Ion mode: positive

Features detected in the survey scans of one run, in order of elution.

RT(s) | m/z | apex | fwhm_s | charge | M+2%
250 | 664.090 | 4.4e1 | 5 | - | -
250 | 610.283 | 3.1e1 | 5 | - | -
250 | 1747.362 | 2.3e1 | 3 | - | -
250 | 584.121 | 1.5e1 | 4 | - | -
250 | 659.113 | 1.5e1 | 5 | - | -
250 | 445.138 | 2.6e1 | 5 | - | -
250 | 592.622 | 2.0e1 | 5 | - | -
251 | 551.146 | 3.3e1 | 4 | - | -
251 | 331.059 | 1.1e1 | 4 | - | -
252 | 159.111 | 4.3e1 | 5 | - | -
252 | 199.065 | 3.0e1 | 3 | - | -
252 | 566.798 | 1.5e1 | 2 | - | -
252 | 1160.332 | 8.1e0 | 3 | - | -
253 | 577.166 | 2.6e1 | 3 | - | -
254 | 612.186 | 2.9e1 | 7 | - | -
254 | 111.021 | 2.2e1 | 3 | - | -
255 | 593.157 | 3.7e1 | 5 | - | -
255 | 612.175 | 2.6e1 | 6 | - | -
255 | 581.147 | 2.0e1 | 4 | - | -
255 | 151.046 | 1.6e1 | 5 | - | -
255 | 168.070 | 3.6e1 | 3 | - | -
256 | 235.557 | 5.2e1 | 3 | - | -
256 | 155.006 | 2.7e1 | 11 | - | -
257 | 945.664 | 1.7e1 | 3 | - | -
257 | 617.155 | 5.8e1 | 4 | - | -
257 | 533.173 | 3.3e1 | 3 | - | -
258 | 617.167 | 5.2e1 | 5 | - | -
258 | 536.240 | 3.4e1 | 3 | - | -
258 | 597.984 | 2.5e1 | 6 | - | -
258 | 529.056 | 2.6e1 | 5 | - | -
259 | 593.164 | 4.5e1 | 5 | - | -
260 | 338.102 | 2.5e1 | 3 | - | -
261 | 112.019 | 9.2e0 | 3 | - | -
261 | 100.511 | 8.1e0 | 4 | - | -
261 | 102.092 | 2.0e1 | 4 | - | -
261 | 110.022 | 1.2e1 | 6 | - | -
261 | 115.972 | 1.0e1 | 9 | - | -
262 | 158.007 | 1.3e1 | 3 | - | -
262 | 100.514 | 8.1e0 | 2 | - | -
263 | 355.114 | 4.7e1 | 2 | - | -
263 | 810.090 | 4.5e1 | 3 | - | -
263 | 779.189 | 3.7e1 | 4 | - | -
263 | 395.106 | 3.5e1 | 3 | - | -
263 | 1567.319 | 1.9e1 | 2 | - | -
263 | 755.200 | 5.6e1 | 3 | - | -
263 | 406.066 | 2.9e1 | 2 | - | -
264 | 771.216 | 4.7e1 | 4 | - | -
264 | 1381.409 | 3.9e1 | 2 | - | -
264 | 664.099 | 2.7e1 | 5 | - | -
264 | 542.207 | 2.4e1 | 3 | - | -
264 | 785.711 | 1.7e1 | 4 | - | -
265 | 1464.305 | 3.9e1 | 2 | - | -
265 | 665.085 | 1.6e1 | 5 | - | -
265 | 130.974 | 1.5e1 | 2 | - | -
265 | 219.108 | 5.6e1 | 3 | - | -
265 | 235.192 | 3.8e1 | 5 | - | -
265 | 1575.447 | 3.7e1 | 3 | - | -
265 | 809.193 | 2.6e1 | 3 | - | -
266 | 177.060 | 2.1e1 | 5 | - | -
266 | 540.246 | 1.7e1 | 4 | - | -
268 | 112.022 | 1.5e1 | 6 | - | -
268 | 193.089 | 8.1e0 | 4 | - | -
269 | 582.173 | 1.5e1 | 4 | - | -
269 | 736.759 | 4.9e1 | 4 | - | -
269 | 581.166 | 2.3e1 | 4 | - | -
269 | 594.170 | 2.0e1 | 4 | - | -
269 | 127.042 | 1.6e1 | 4 | - | -
270 | 737.429 | 2.9e1 | 4 | - | -
270 | 497.229 | 2.7e1 | 3 | - | -
270 | 111.022 | 2.6e1 | 10 | - | -
270 | 102.094 | 2.6e1 | 3 | - | -
270 | 115.967 | 1.3e1 | 6 | - | -
270 | 593.159 | 5.3e1 | 7 | - | -
270 | 737.083 | 5.2e1 | 6 | - | -
271 | 374.233 | 4.8e1 | 3 | - | -
271 | 113.967 | 4.2e1 | 4 | - | -
271 | 777.094 | 3.4e1 | 2 | - | -
271 | 566.168 | 2.4e1 | 8 | - | -
272 | 580.175 | 1.8e1 | 4 | - | -
273 | 235.185 | 2.7e1 | 6 | - | -
273 | 130.969 | 2.6e1 | 8 | - | -
273 | 415.112 | 1.7e1 | 3 | - | -
273 | 147.050 | 1.6e1 | 3 | - | -
274 | 611.175 | 5.3e1 | 8 | - | -
274 | 110.023 | 1.3e1 | 3 | - | -
274 | 632.340 | 2.0e1 | 4 | - | -
275 | 128.955 | 3.3e1 | 16 | - | -
275 | 158.008 | 1.3e1 | 7 | - | -
275 | 627.215 | 9.1e0 | 4 | - | -
276 | 612.187 | 1.7e1 | 6 | - | -
276 | 756.318 | 1.4e1 | 5 | - | -
277 | 130.973 | 2.7e1 | 7 | - | -
277 | 578.167 | 2.6e1 | 5 | - | -
277 | 348.183 | 1.2e1 | 3 | - | -
277 | 182.988 | 1.2e1 | 5 | - | -
277 | 461.777 | 2.2e1 | 5 | - | -
277 | 111.987 | 9.3e0 | 5 | - | -
278 | 590.122 | 1.3e1 | 3 | - | -
278 | 647.824 | 1.3e1 | 4 | - | -
278 | 481.243 | 2.0e1 | 4 | - | -
278 | 110.019 | 8.1e0 | 4 | - | -
279 | 201.010 | 1.6e1 | 4 | - | -
279 | 559.173 | 3.7e1 | 3 | - | -
279 | 329.145 | 9.3e0 | 3 | - | -
280 | 565.173 | 2.8e1 | 3 | - | -
281 | 313.157 | 3.6e1 | 4 | - | -
281 | 578.155 | 2.7e1 | 7 | - | -
281 | 857.195 | 2.2e1 | 4 | - | -
281 | 580.162 | 1.2e1 | 4 | - | -
282 | 540.244 | 5.2e1 | 3 | - | -
282 | 576.131 | 2.0e1 | 2 | - | -
282 | 263.104 | 4.4e1 | 4 | - | -
282 | 625.188 | 3.4e1 | 6 | - | -
282 | 851.256 | 1.7e1 | 4 | - | -
283 | 557.171 | 5.7e1 | 5 | - | -
283 | 754.266 | 3.5e1 | 3 | - | -
283 | 596.169 | 3.4e1 | 4 | - | -
284 | 831.239 | 4.9e1 | 4 | - | -
284 | 114.971 | 8.4e0 | 4 | - | -
284 | 145.940 | 8.1e0 | 5 | - | -
285 | 155.004 | 2.7e1 | 12 | - | -
286 | 787.236 | 2.9e1 | 5 | - | -
286 | 112.018 | 1.2e1 | 6 | - | -
286 | 158.008 | 8.1e0 | 6 | - | -
287 | 578.166 | 2.9e1 | 5 | - | -
287 | 111.020 | 2.4e1 | 5 | - | -
287 | 597.192 | 1.5e1 | 4 | - | -
287 | 111.023 | 2.7e1 | 9 | - | -
287 | 110.021 | 1.3e1 | 7 | - | -
288 | 609.202 | 1.5e1 | 3 | - | -
288 | 596.179 | 3.5e1 | 4 | - | -
288 | 498.269 | 1.9e1 | 4 | - | -
289 | 758.030 | 2.0e1 | 4 | - | -
289 | 115.970 | 1.2e1 | 7 | - | -
290 | 175.158 | 1.0e1 | 4 | - | -
290 | 839.187 | 2.4e1 | 2 | - | -
290 | 828.167 | 1.8e1 | 5 | - | -
291 | 1602.463 | 5.6e1 | 2 | - | -
291 | 428.083 | 3.3e1 | 2 | - | -
291 | 678.084 | 3.2e1 | 4 | - | -
291 | 799.214 | 2.9e1 | 4 | - | -
291 | 1625.352 | 4.6e1 | 2 | - | -
292 | 1542.435 | 5.6e1 | 3 | - | -
292 | 1263.364 | 5.4e1 | 4 | 1 | -
292 | 812.686 | 2.8e1 | 4 | - | -
292 | 797.670 | 2.5e1 | 5 | 2 | -
292 | 763.185 | 2.1e1 | 4 | - | -
292 | 626.306 | 1.3e1 | 2 | - | -
292 | 1594.343 | 4.2e1 | 5 | - | -
292 | 1595.366 | 4.2e1 | 3 | - | -
292 | 565.167 | 2.9e1 | 4 | - | -
292 | 798.691 | 2.1e1 | 5 | - | -
293 | 785.198 | 3.4e1 | 4 | - | -
293 | 649.098 | 3.1e1 | 4 | - | -
293 | 413.071 | 2.9e1 | 6 | - | -
293 | 1565.412 | 1.8e1 | 4 | - | -
293 | 824.631 | 9.1e0 | 4 | - | -
293 | 793.194 | 3.9e1 | 4 | - | -
294 | 341.148 | 1.9e1 | 4 | - | -
294 | 710.097 | 9.4e0 | 2 | - | -
294 | 607.174 | 1.9e1 | 2 | - | -
295 | 463.138 | 5.6e1 | 4 | - | -
295 | 641.208 | 2.2e1 | 2 | - | -
295 | 565.154 | 2.2e1 | 4 | - | -
295 | 319.046 | 1.6e1 | 5 | - | -
296 | 113.969 | 5.5e1 | 55 | - | -
296 | 677.217 | 5.9e1 | 2 | - | -
296 | 158.002 | 1.1e1 | 4 | - | -
297 | 579.173 | 4.7e1 | 3 | - | -
297 | 581.158 | 4.0e1 | 3 | - | -
298 | 495.145 | 5.4e1 | 3 | - | -
298 | 552.217 | 1.3e1 | 5 | - | -
298 | 100.510 | 1.2e1 | 9 | - | -
299 | 465.243 | 9.7e0 | 3 | - | -
299 | 158.010 | 9.1e0 | 3 | - | -
299 | 700.183 | 2.9e1 | 4 | - | -
300 | 158.967 | 5.4e1 | 37 | - | -
300 | 182.988 | 1.2e1 | 3 | - | -
301 | 624.297 | 2.8e1 | 5 | - | -
301 | 565.160 | 2.3e1 | 3 | - | -
301 | 112.019 | 1.7e1 | 8 | - | -
301 | 209.163 | 3.0e1 | 5 | - | -
301 | 802.246 | 2.9e1 | 4 | - | -
301 | 661.185 | 2.0e1 | 2 | - | -
301 | 190.099 | 8.1e0 | 3 | - | -
301 | 115.967 | 8.1e0 | 5 | - | -
302 | 102.097 | 2.3e1 | 11 | - | -
302 | 115.972 | 1.2e1 | 8 | - | -
302 | 331.093 | 5.4e1 | 4 | - | -
302 | 734.155 | 1.5e1 | 4 | - | -
303 | 569.821 | 4.7e1 | 5 | - | -
303 | 493.142 | 4.2e1 | 5 | 1 | -
303 | 142.968 | 1.2e1 | 5 | - | -
303 | 541.165 | 1.0e1 | 7 | - | -
304 | 589.203 | 5.9e1 | 3 | - | -
304 | 128.957 | 4.3e1 | 17 | - | -
304 | 201.014 | 1.8e1 | 5 | - | -
304 | 560.185 | 1.7e1 | 3 | - | -
305 | 110.020 | 1.1e1 | 8 | - | -
305 | 163.064 | 2.6e1 | 4 | - | -
306 | 114.969 | 8.0e0 | 6 | - | -
306 | 442.238 | 4.9e1 | 4 | - | -
306 | 479.140 | 2.3e1 | 3 | - | -
306 | 145.055 | 2.2e1 | 4 | - | -
307 | 552.264 | 2.9e1 | 3 | - | -
307 | 351.076 | 2.7e1 | 4 | - | -
307 | 158.012 | 1.2e1 | 6 | - | -
307 | 186.963 | 2.0e1 | 4 | - | -
307 | 571.209 | 1.5e1 | 3 | - | -
308 | 191.150 | 2.7e1 | 3 | - | -
308 | 102.094 | 2.5e1 | 13 | - | -
308 | 100.511 | 1.2e1 | 11 | - | -
308 | 838.413 | 1.1e1 | 5 | - | -
309 | 111.025 | 3.9e1 | 13 | - | -
309 | 825.146 | 1.1e1 | 5 | - | -
310 | 655.197 | 3.5e1 | 3 | - | -
310 | 130.970 | 2.9e1 | 7 | - | -
310 | 378.243 | 1.1e1 | 4 | - | -
311 | 594.275 | 3.7e1 | 5 | - | -
311 | 800.187 | 3.9e1 | 3 | - | -
311 | 433.119 | 3.6e1 | 5 | - | -
311 | 607.184 | 3.3e1 | 4 | - | -
312 | 115.970 | 1.6e1 | 6 | - | -
312 | 520.199 | 2.6e1 | 4 | - | -
313 | 339.126 | 2.7e1 | 3 | - | -
313 | 786.234 | 1.6e1 | 6 | - | -
313 | 357.143 | 4.8e1 | 3 | - | -
313 | 355.111 | 2.6e1 | 4 | - | -
314 | 401.172 | 4.4e1 | 2 | - | -
314 | 743.269 | 3.8e1 | 5 | - | -
314 | 128.955 | 3.4e1 | 7 | - | -
314 | 550.248 | 2.6e1 | 3 | - | -
315 | 877.178 | 1.7e1 | 5 | - | -
315 | 891.191 | 5.9e1 | 3 | - | -
315 | 139.993 | 9.1e0 | 4 | - | -
316 | 149.031 | 3.1e1 | 4 | - | -
316 | 1351.322 | 5.8e1 | 3 | - | -
317 | 526.124 | 1.2e1 | 4 | - | -
317 | 713.252 | 2.2e1 | 4 | - | -
317 | 766.323 | 1.7e1 | 5 | - | -
318 | 525.130 | 3.9e1 | 6 | - | -
318 | 541.125 | 2.0e1 | 3 | - | -
318 | 732.266 | 1.4e1 | 3 | - | -
318 | 955.267 | 5.6e1 | 4 | 1 | -
318 | 592.064 | 5.1e1 | 5 | 1 | -
318 | 158.969 | 4.7e1 | 3 | - | -
318 | 689.226 | 2.9e1 | 4 | - | -
318 | 509.139 | 2.7e1 | 3 | - | -
318 | 1017.258 | 2.2e1 | 5 | - | -
318 | 1070.180 | 1.1e1 | 3 | - | -
319 | 525.137 | 4.3e1 | 4 | - | -
319 | 111.984 | 1.7e1 | 8 | - | -
319 | 391.203 | 9.1e0 | 5 | - | -
319 | 415.168 | 9.1e0 | 3 | - | -
320 | 846.222 | 3.8e1 | 3 | - | -
320 | 639.168 | 8.1e0 | 5 | - | -
321 | 801.229 | 2.9e1 | 6 | - | -
322 | 100.513 | 1.1e1 | 8 | - | -
323 | 130.971 | 3.4e1 | 4 | - | -
324 | 521.252 | 2.2e1 | 6 | - | -
324 | 867.269 | 1.9e1 | 7 | - | -
325 | 112.017 | 1.9e1 | 7 | - | -
325 | 111.985 | 1.2e1 | 4 | - | -
325 | 207.076 | 9.4e0 | 8 | - | -
325 | 102.017 | 9.1e0 | 5 | - | -
326 | 128.956 | 3.8e1 | 3 | - | -
326 | 115.972 | 1.3e1 | 8 | - | -
327 | 112.021 | 2.2e1 | 9 | - | -
327 | 128.958 | 3.8e1 | 12 | - | -
328 | 491.126 | 4.5e1 | 4 | - | -
328 | 392.261 | 3.5e1 | 4 | - | -
328 | 175.153 | 3.1e1 | 5 | - | -
328 | 169.986 | 1.3e1 | 5 | - | -
328 | 110.023 | 1.2e1 | 7 | - | -
328 | 111.989 | 1.2e1 | 6 | - | -
328 | 789.257 | 8.1e0 | 6 | - | -
329 | 441.213 | 2.6e1 | 3 | - | -
330 | 801.224 | 1.5e1 | 4 | - | -
330 | 772.230 | 2.6e1 | 4 | - | -
331 | 773.261 | 2.2e1 | 4 | - | -
331 | 492.157 | 2.1e1 | 3 | - | -
331 | 177.059 | 1.9e1 | 4 | - | -
331 | 757.228 | 1.5e1 | 4 | - | -
331 | 759.218 | 5.4e1 | 4 | - | -
331 | 671.204 | 5.0e1 | 6 | - | -
331 | 714.216 | 4.3e1 | 3 | - | -
331 | 514.157 | 2.4e1 | 3 | - | -
331 | 672.218 | 2.4e1 | 4 | - | -
331 | 680.219 | 1.6e1 | 2 | - | -
331 | 965.288 | 9.1e0 | 3 | - | -
332 | 867.269 | 1.0e1 | 5 | - | -
332 | 159.979 | 1.0e1 | 3 | - | -
333 | 715.200 | 4.2e1 | 7 | - | -
333 | 835.279 | 4.7e1 | 3 | - | -
333 | 592.226 | 2.3e1 | 5 | - | -
333 | 558.179 | 2.2e1 | 3 | - | -
333 | 718.262 | 1.3e1 | 4 | - | -
333 | 625.195 | 9.1e0 | 2 | - | -
334 | 130.973 | 3.4e1 | 33 | - | -
334 | 433.253 | 4.2e1 | 3 | - | -
334 | 595.304 | 4.1e1 | 2 | - | -
334 | 793.219 | 1.9e1 | 5 | - | -
334 | 177.057 | 1.9e1 | 3 | - | -
334 | 717.209 | 1.0e1 | 5 | - | -
335 | 111.985 | 1.8e1 | 8 | - | -
336 | 741.221 | 1.8e1 | 6 | - | -
337 | 468.241 | 2.8e1 | 4 | - | -
337 | 211.094 | 8.1e0 | 5 | - | -
338 | 491.121 | 1.9e1 | 4 | - | -
338 | 169.985 | 1.5e1 | 7 | - | -
338 | 209.087 | 2.1e1 | 4 | - | -
338 | 600.316 | 2.0e1 | 4 | - | -
339 | 128.956 | 3.8e1 | 19 | - | -
339 | 387.155 | 1.6e1 | 4 | - | -
340 | 110.022 | 2.0e1 | 18 | - | -
341 | 568.176 | 3.6e1 | 6 | - | -
341 | 860.196 | 2.0e1 | 4 | - | -
341 | 672.217 | 1.2e1 | 3 | - | -
342 | 515.270 | 4.8e1 | 3 | - | -
342 | 859.213 | 1.4e1 | 8 | - | -
342 | 741.228 | 4.1e1 | 3 | - | -
343 | 773.249 | 4.3e1 | 6 | - | -
343 | 671.221 | 2.6e1 | 5 | - | -
343 | 580.152 | 2.4e1 | 3 | - | -
343 | 494.156 | 1.9e1 | 5 | - | -
345 | 757.220 | 1.6e1 | 4 | - | -
345 | 102.096 | 2.6e1 | 31 | - | -
345 | 114.970 | 8.3e0 | 5 | - | -
346 | 213.157 | 4.8e1 | 3 | - | -
347 | 467.071 | 1.2e1 | 5 | - | -
347 | 741.197 | 1.5e1 | 3 | - | -
348 | 580.153 | 4.9e1 | 4 | - | -
348 | 580.146 | 4.5e1 | 3 | - | -
349 | 759.221 | 2.2e1 | 6 | - | -
349 | 388.152 | 1.8e1 | 5 | - | -
349 | 185.989 | 1.5e1 | 4 | - | -
349 | 100.512 | 1.3e1 | 23 | - | -
350 | 219.111 | 4.3e1 | 4 | - | -
350 | 186.962 | 2.5e1 | 16 | - | -
350 | 1310.091 | 3.5e1 | 4 | - | -
350 | 100.513 | 1.6e1 | 20 | - | -
352 | 158.005 | 8.1e0 | 6 | - | -
353 | 775.225 | 3.6e1 | 7 | - | -
353 | 112.023 | 2.6e1 | 6 | - | -
353 | 139.045 | 5.6e1 | 3 | - | -
353 | 237.963 | 5.1e1 | 4 | - | -
353 | 121.033 | 3.5e1 | 4 | - | -
354 | 831.255 | 3.9e1 | 4 | - | -
354 | 1294.028 | 1.1e1 | 3 | - | -
355 | 358.153 | 4.5e1 | 5 | - | -
355 | 158.965 | 4.1e1 | 4 | - | -
355 | 155.003 | 2.7e1 | 4 | - | -
355 | 690.242 | 1.8e1 | 4 | - | -
356 | 311.138 | 2.7e1 | 3 | - | -
356 | 659.201 | 2.1e1 | 4 | - | -
356 | 717.217 | 2.0e1 | 4 | - | -
357 | 367.107 | 1.3e1 | 3 | - | -
357 | 201.013 | 2.5e1 | 14 | - | -
358 | 741.208 | 2.9e1 | 4 | - | -
358 | 115.970 | 1.6e1 | 4 | - | -
358 | 130.973 | 3.4e1 | 5 | - | -
358 | 1023.879 | 9.6e0 | 6 | - | -
359 | 815.219 | 9.1e0 | 6 | - | -
360 | 211.143 | 5.0e1 | 3 | - | -
360 | 341.141 | 1.1e1 | 4 | - | -
360 | 155.010 | 3.1e1 | 5 | - | -
361 | 130.971 | 3.8e1 | 9 | - | -
362 | 469.124 | 5.2e1 | 4 | - | -
362 | 631.170 | 4.8e1 | 3 | - | -
362 | 776.219 | 2.1e1 | 5 | - | -
362 | 599.135 | 2.1e1 | 3 | - | -
363 | 169.985 | 1.3e1 | 6 | - | -
364 | 827.284 | 2.3e1 | 4 | - | -
364 | 557.168 | 2.2e1 | 3 | - | -
364 | 761.221 | 2.5e1 | 5 | - | -
364 | 209.082 | 1.1e1 | 5 | - | -
365 | 690.231 | 5.6e1 | 3 | - | -
365 | 1486.606 | 8.1e0 | 4 | - | -
365 | 117.962 | 8.1e0 | 6 | - | -
366 | 527.163 | 3.1e1 | 6 | - | -
366 | 182.994 | 2.5e1 | 10 | - | -
366 | 629.136 | 5.0e1 | 5 | - | -
366 | 128.956 | 3.8e1 | 7 | - | -
366 | 847.250 | 9.1e0 | 4 | - | -
367 | 159.972 | 9.1e0 | 6 | - | -
367 | 692.236 | 1.0e1 | 4 | - | -
368 | 777.237 | 1.9e1 | 4 | - | -
368 | 207.073 | 1.5e1 | 3 | - | -
368 | 115.966 | 1.1e1 | 6 | - | -
369 | 111.992 | 1.9e1 | 3 | - | -
369 | 797.275 | 1.6e1 | 5 | - | -
369 | 112.962 | 8.1e0 | 4 | - | -
370 | 1572.052 | 1.5e1 | 5 | - | -
372 | 102.094 | 2.4e1 | 9 | - | -
372 | 559.176 | 1.0e1 | 6 | - | -
372 | 823.346 | 1.9e1 | 4 | - | -
372 | 115.970 | 1.3e1 | 5 | - | -
372 | 169.984 | 1.3e1 | 10 | - | -
373 | 115.080 | 1.9e1 | 5 | - | -
373 | 660.211 | 1.6e1 | 3 | - | -
